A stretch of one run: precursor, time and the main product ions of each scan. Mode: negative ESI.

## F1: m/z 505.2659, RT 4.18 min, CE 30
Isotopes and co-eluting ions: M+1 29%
260.9397	1000

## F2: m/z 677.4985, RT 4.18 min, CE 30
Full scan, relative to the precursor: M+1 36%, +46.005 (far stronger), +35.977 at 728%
353.0833	105
409.0249	66
515.1354	27
677.4992	1000

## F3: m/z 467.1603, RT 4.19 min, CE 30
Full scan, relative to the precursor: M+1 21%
161.0247	64
161.0431	32
173.0455	31
241.0032	81
467.1598	1000

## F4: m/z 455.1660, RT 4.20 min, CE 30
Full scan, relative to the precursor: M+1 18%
203.0826	795
244.1575	324
373.2122	747
375.2129	1000
409.0319	220
455.1624	671

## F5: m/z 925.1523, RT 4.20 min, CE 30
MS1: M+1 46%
314.0400	31
329.0670	246
409.0240	1000
409.7212	25

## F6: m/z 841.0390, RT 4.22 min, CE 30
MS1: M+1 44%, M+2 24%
329.0673	638
409.0249	1000
431.0055	386

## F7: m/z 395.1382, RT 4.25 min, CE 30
121.0291	175
151.9769	49
165.0190	1000
177.0399	120
193.0134	165
213.0124	26
256.0398	80
256.9977	91
259.0605	51
271.0276	70
287.0563	84
300.0274	308
315.0508	761
395.1384	220

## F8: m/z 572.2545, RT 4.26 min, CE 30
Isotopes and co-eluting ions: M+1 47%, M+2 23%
180.0666	173
238.9969	38
492.2967	1000
572.2570	851

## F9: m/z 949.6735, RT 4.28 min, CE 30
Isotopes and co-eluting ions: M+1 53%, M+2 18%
903.6692	1000
949.6760	171

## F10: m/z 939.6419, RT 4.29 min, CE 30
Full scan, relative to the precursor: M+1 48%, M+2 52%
939.6453	1000

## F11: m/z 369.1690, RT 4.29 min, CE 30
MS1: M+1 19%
155.1433	62
201.1495	1000

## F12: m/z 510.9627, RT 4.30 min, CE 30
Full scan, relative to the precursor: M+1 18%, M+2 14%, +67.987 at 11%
161.0235	313
313.0361	136
415.9835	73
431.0063	1000

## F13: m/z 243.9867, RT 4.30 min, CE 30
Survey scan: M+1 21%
149.0070	464
201.0707	195
226.0268	210
227.0331	425
241.0177	172
242.0226	1000

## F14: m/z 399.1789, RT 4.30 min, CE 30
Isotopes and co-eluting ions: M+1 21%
167.0105	55
199.1339	1000

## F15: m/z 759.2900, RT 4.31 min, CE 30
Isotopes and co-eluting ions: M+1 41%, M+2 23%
285.1227	62
456.1918	131
516.2224	184
529.1819	79
546.1829	206
560.2038	451
592.2300	279
607.2573	420
631.9351	60
639.2851	330
651.2510	206
683.2733	1000
715.3007	191

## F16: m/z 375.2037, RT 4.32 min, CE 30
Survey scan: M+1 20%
113.0239	1000

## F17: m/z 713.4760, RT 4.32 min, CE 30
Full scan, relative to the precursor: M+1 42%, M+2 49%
516.7784	13
677.4937	69
711.4102	18
713.4748	1000

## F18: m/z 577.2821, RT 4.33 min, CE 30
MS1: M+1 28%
149.0455	399
161.0245	1000
191.0560	903
315.1523	124
500.5939	74
531.2856	411

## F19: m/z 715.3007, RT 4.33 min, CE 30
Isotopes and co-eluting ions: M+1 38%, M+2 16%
126.9448	59
400.1637	127
486.1670	217
502.2033	118
546.1906	458
547.2341	152
560.2040	553
592.2331	243
607.2572	640
639.2842	380
683.2717	1000

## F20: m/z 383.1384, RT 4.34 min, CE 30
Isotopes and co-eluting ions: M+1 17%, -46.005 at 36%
241.0020	89
383.1376	1000

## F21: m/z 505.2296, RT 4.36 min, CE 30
195.1395	101
205.1239	332
223.1333	1000
253.0943	122

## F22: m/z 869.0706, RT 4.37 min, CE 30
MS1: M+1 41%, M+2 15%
343.0824	446
423.0398	1000
445.0201	238

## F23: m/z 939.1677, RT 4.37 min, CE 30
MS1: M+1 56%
343.0833	247
423.0397	1000

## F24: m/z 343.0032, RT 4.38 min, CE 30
221.8027	39
242.0226	129
254.0206	120
257.0438	85
269.0480	130
270.0183	157
313.0359	1000
328.0515	46

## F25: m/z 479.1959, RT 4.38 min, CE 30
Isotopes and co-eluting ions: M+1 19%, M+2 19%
115.0376	25
129.0207	41
177.0402	355
256.9976	466
424.0447	29
479.1967	1000

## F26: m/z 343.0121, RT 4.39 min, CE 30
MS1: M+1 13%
226.0250	93
242.0206	123
269.0486	183
270.0158	237
285.0394	121
298.0139	110
301.2024	128
313.0358	1000

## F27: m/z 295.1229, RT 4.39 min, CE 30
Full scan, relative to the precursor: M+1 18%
197.1561	344
208.1710	229
215.1665	1000

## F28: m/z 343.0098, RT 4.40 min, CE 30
242.0227	203
270.0162	126
285.0406	193
298.0148	113
313.0360	1000

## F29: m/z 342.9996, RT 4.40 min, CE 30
242.0223	211
254.0231	93
257.0471	120
269.0452	152
270.0155	143
285.0402	182
298.0133	84
313.0377	1000

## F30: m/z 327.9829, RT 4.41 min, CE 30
242.0210	880
270.0160	1000
313.0383	803

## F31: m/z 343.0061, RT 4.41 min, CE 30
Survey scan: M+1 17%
185.8507	66
226.0244	157
242.0235	173
254.0191	94
269.0471	126
285.0426	207
298.0096	138
313.0357	1000

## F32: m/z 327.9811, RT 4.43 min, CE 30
242.0243	974
254.0211	460
270.0185	1000

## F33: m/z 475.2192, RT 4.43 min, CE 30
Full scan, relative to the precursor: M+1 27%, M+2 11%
315.0487	1000

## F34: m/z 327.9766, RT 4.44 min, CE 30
242.0228	837
270.0191	1000
313.0309	373

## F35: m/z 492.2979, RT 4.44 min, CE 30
180.0665	940
210.1462	114
326.0736	160
329.0605	103
330.2072	113
344.0881	328
386.2571	106
492.2975	1000

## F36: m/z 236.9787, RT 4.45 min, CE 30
199.0416	1000

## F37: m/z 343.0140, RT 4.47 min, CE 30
285.0406	135
313.0363	1000

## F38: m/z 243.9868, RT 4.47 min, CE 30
149.0059	244
198.0310	238
226.0262	198
227.0349	448
242.0228	1000

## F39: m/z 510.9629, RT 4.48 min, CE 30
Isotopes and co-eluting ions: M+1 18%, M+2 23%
157.4587	27
313.0352	208
415.9870	102
431.0053	1000

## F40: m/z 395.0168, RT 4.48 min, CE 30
121.0284	90
165.0199	685
283.0240	511
284.0306	135
285.0281	324
298.0489	1000
300.0280	292
300.0529	435
313.0711	135
315.0490	404
315.0783	69

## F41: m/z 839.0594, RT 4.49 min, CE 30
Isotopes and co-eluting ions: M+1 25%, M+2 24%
313.0731	276
343.0818	429
393.0295	580
423.0410	1000
423.8438	109
445.0232	271

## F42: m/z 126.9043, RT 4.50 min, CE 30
126.9034	1000

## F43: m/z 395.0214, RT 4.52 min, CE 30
165.0196	410
233.1136	94
255.0280	99
283.0246	540
285.0320	322
287.0543	55
298.0490	1000
299.2081	44
300.0291	103
300.0540	512
313.0702	255
315.0509	345

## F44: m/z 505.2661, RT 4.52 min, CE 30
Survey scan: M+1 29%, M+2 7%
417.2454	1000

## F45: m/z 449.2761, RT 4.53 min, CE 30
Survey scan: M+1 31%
287.2234	449
431.2626	136
449.2783	1000

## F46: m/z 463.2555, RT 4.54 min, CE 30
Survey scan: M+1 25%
300.0284	1000

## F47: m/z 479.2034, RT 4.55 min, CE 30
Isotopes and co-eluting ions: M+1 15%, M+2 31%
267.1551	166
267.1978	1000
293.1781	542

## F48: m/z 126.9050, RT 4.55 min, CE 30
126.9049	1000

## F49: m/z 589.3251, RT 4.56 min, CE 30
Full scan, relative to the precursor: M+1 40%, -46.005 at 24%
247.1305	1000

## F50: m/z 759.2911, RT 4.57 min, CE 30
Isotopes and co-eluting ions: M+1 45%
560.2053	1000
592.2302	731
683.2730	578

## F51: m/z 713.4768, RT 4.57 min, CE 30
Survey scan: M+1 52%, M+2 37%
713.4751	1000

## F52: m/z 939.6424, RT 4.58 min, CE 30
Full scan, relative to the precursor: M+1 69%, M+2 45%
939.6412	1000

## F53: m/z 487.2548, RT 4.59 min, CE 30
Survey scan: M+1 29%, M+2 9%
204.0062	1000

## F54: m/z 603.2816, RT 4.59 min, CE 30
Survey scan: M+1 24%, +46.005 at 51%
161.0245	655
603.2852	1000

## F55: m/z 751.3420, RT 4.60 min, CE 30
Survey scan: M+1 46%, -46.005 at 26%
289.1808	1000
307.1903	399
397.1330	319
415.1439	479
686.1242	345

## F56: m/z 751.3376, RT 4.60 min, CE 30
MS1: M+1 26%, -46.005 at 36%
289.1806	1000
307.1928	951
397.1380	272
415.1482	259

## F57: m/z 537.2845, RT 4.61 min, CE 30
161.0245	115
201.0155	363
375.0703	1000

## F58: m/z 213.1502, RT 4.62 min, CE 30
104.9548	1000

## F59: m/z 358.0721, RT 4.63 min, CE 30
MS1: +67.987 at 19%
269.0836	1000

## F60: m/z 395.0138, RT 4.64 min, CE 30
165.0189	1000
229.1454	247
233.1148	183
283.0249	579
298.0476	693
300.0263	292
300.0537	528
315.0524	323

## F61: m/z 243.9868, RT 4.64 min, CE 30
165.0181	487
214.0310	380
227.0365	583
242.0228	1000

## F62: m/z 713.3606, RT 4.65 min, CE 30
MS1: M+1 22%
713.3643	1000
713.4754	537

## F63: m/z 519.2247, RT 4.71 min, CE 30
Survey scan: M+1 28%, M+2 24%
161.0243	1000
519.2290	356

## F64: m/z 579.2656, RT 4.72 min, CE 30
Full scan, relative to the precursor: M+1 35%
161.0241	1000
328.9328	158

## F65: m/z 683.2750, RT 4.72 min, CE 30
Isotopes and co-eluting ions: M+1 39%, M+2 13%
285.1234	376
547.2343	376
607.2542	1000
651.2413	671

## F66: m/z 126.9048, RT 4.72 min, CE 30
126.9037	1000

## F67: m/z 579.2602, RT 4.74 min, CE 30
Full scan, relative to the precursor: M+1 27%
161.0236	1000
431.0032	365

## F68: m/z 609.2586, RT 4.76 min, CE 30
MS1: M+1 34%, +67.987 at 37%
110.9219	151
173.0464	687
609.2612	1000

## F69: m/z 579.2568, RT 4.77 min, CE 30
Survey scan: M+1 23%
161.0251	1000
431.0063	737

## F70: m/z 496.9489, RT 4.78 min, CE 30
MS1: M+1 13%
313.0357	218
314.0463	442
336.9613	141
416.9900	1000

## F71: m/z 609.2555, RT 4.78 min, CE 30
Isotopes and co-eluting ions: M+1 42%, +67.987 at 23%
173.0455	1000
577.2330	306
609.2561	479

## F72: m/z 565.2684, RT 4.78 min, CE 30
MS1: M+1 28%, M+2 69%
256.9979	176
516.3486	59
565.2734	1000

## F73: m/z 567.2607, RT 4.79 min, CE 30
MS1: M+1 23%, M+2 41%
567.2678	1000

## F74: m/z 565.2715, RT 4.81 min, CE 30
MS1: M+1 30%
256.9979	144
565.2703	1000

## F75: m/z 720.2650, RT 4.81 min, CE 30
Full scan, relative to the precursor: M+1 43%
720.2651	1000

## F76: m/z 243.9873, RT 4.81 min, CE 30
241.0195	432
242.0216	1000

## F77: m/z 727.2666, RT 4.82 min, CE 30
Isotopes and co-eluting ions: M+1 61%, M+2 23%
285.1214	391
547.2327	423
607.2582	1000
651.2469	750

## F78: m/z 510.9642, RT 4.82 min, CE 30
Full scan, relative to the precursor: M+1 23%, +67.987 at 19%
431.0049	1000

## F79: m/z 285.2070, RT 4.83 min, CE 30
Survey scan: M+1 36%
285.2076	1000

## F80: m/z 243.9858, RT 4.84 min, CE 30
107.2938	299
226.0303	675
227.0346	1000
242.0234	900

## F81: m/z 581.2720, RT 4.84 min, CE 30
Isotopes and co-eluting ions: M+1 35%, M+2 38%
285.1263	1000

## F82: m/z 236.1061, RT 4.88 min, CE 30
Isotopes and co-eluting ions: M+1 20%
148.0521	520
177.0922	1000
192.1172	821

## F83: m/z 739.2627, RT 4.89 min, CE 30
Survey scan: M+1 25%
173.0490	350
279.5865	226
577.2328	1000

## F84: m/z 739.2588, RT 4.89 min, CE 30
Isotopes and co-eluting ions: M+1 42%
179.0346	428
353.0898	692
403.1774	1000
577.2318	743

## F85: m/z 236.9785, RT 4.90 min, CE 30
199.0402	1000

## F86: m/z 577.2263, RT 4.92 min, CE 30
173.0457	327
191.0560	1000
531.2904	254

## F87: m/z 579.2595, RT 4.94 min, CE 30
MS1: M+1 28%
530.9135	1000

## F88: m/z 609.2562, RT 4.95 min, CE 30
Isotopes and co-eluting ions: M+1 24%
173.0452	1000

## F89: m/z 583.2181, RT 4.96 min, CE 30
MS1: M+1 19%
375.0722	1000
537.1025	569

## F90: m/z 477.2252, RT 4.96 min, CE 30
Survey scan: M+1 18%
161.0254	717
167.0097	489
197.1190	1000

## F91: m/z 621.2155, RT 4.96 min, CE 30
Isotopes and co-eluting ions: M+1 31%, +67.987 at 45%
127.0013	943
467.2276	1000

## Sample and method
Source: Ipomoea batatas
Instrument: Shimadzu LCMS-9030
Run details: material: leaves; extract: 80% methanol; strain: Atacama; method: reversed-phase C18, negative mode, Shimadzu LCMS-9030 qTOF; number: 3; sample source: leaves Biological Replication
Title: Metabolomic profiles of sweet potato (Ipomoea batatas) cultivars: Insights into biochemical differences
